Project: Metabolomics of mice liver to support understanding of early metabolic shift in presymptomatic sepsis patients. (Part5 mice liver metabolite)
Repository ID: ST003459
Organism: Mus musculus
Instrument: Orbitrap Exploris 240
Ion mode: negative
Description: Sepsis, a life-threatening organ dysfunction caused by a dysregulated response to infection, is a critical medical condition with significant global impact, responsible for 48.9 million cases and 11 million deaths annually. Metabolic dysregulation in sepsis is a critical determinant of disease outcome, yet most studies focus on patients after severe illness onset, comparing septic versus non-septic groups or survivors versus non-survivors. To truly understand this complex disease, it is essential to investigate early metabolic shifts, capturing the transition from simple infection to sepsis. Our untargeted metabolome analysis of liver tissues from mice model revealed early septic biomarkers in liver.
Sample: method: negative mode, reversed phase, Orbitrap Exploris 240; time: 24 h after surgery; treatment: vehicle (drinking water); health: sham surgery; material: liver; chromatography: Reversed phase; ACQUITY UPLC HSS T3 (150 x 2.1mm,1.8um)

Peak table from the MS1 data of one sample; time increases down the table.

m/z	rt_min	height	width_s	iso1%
221.842	1.92	1.5e5	8	-
239.903	1.92	1.2e5	22	-
272.173	1.92	1.2e5	3	-
255.822	1.92	1.0e5	6	-
195.811	1.92	8.7e4	8	-
231.871	1.92	7.0e4	7	-
265.890	1.92	5.7e4	6	-
199.805	1.92	5.4e4	24	-
283.856	1.92	5.1e4	6	-
326.830	1.92	4.8e4	19	-
275.880	1.92	4.2e4	7	-
246.965	1.92	4.2e4	8	-
248.887	1.92	4.1e4	10	-
267.848	1.92	4.1e4	6	-
256.955	1.93	9.1e4	20	-
272.958	1.93	8.6e4	3	-
183.848	1.93	8.2e4	14	-
305.992	1.93	7.9e4	3	-
128.035	1.93	6.1e4	3	-
238.858	1.93	6.1e4	11	-
304.984	1.93	5.8e4	3	-
185.845	1.93	5.7e4	13	-
170.833	1.95	9.9e4	14	-
344.955	1.95	6.4e4	5	-
376.136	1.95	4.7e4	2	-
179.981	1.95	4.0e4	43	-
387.977	1.95	3.9e4	5	-
354.984	1.95	3.8e4	5	-
301.004	1.95	3.7e4	3	-
239.077	1.96	2.2e5	3	10
325.970	1.96	2.0e5	4	-
136.863	1.96	2.0e5	12	-
335.999	1.96	1.9e5	4	9
350.972	1.96	1.8e5	4	16
405.982	1.96	1.8e5	5	14
229.048	1.96	1.4e5	3	-
411.109	1.96	1.3e5	3	-
483.925	1.96	1.1e5	4	15
164.836	1.96	1.1e5	13	-
118.993	1.96	1.0e5	7	-
438.927	1.96	1.0e5	4	-
437.919	1.96	1.0e5	3	-
159.869	1.96	7.4e4	8	-
168.836	1.96	7.4e4	12	-
377.948	1.96	6.3e4	5	-
283.976	1.96	5.9e4	3	-
189.858	1.96	5.8e4	12	-
331.199	1.96	5.2e4	3	-
477.073	1.96	5.1e4	3	-
294.005	1.96	5.1e4	3	-
440.928	1.96	5.0e4	3	-
476.039	1.96	4.5e4	3	-
334.000	1.96	4.0e4	3	-
359.023	1.96	3.6e4	3	-
595.850	1.96	3.5e4	3	-
138.860	1.96	3.3e4	6	-
397.950	1.97	8.5e4	5	-
178.880	1.97	3.7e4	14	-
583.850	1.97	3.5e4	5	-
357.907	1.99	1.2e5	5	14
629.855	1.99	4.0e4	4	-
376.919	1.99	3.8e4	5	-
219.845	2.01	2.2e5	6	-
257.819	2.01	9.6e4	6	-
197.808	2.02	1.2e5	5	-
238.875	2.02	1.2e5	4	-
173.926	2.02	1.0e5	4	-
195.811	2.02	8.8e4	5	-
148.879	2.02	7.7e4	4	-
283.856	2.02	7.0e4	4	-
230.843	2.02	5.4e4	4	-
199.805	2.02	5.2e4	5	-
163.847	2.03	2.1e5	4	-
161.850	2.03	2.0e5	4	-
209.834	2.03	1.6e5	4	-
187.874	2.03	1.5e5	4	-
219.863	2.03	1.5e5	4	-
199.899	2.03	1.3e5	4	-
123.902	2.03	1.2e5	4	-
129.867	2.03	1.1e5	4	-
189.871	2.03	1.1e5	4	-
153.913	2.03	9.3e4	4	-
144.923	2.03	9.1e4	4	-
223.902	2.03	8.9e4	4	-
293.885	2.03	7.8e4	4	-
123.878	2.03	7.7e4	4	-
143.884	2.03	7.7e4	4	-
213.873	2.03	7.4e4	4	-
265.890	2.03	7.0e4	4	-
228.846	2.03	6.7e4	4	-
85.946	2.03	6.4e4	4	-
119.907	2.03	6.2e4	3	-
165.844	2.03	5.7e4	4	-
210.879	2.03	5.1e4	4	-
145.881	2.03	5.0e4	4	-
248.904	2.03	4.9e4	4	-
169.907	2.03	4.8e4	4	-
265.851	2.03	4.8e4	6	-
303.913	2.03	4.7e4	4	-
275.919	2.03	4.7e4	4	-
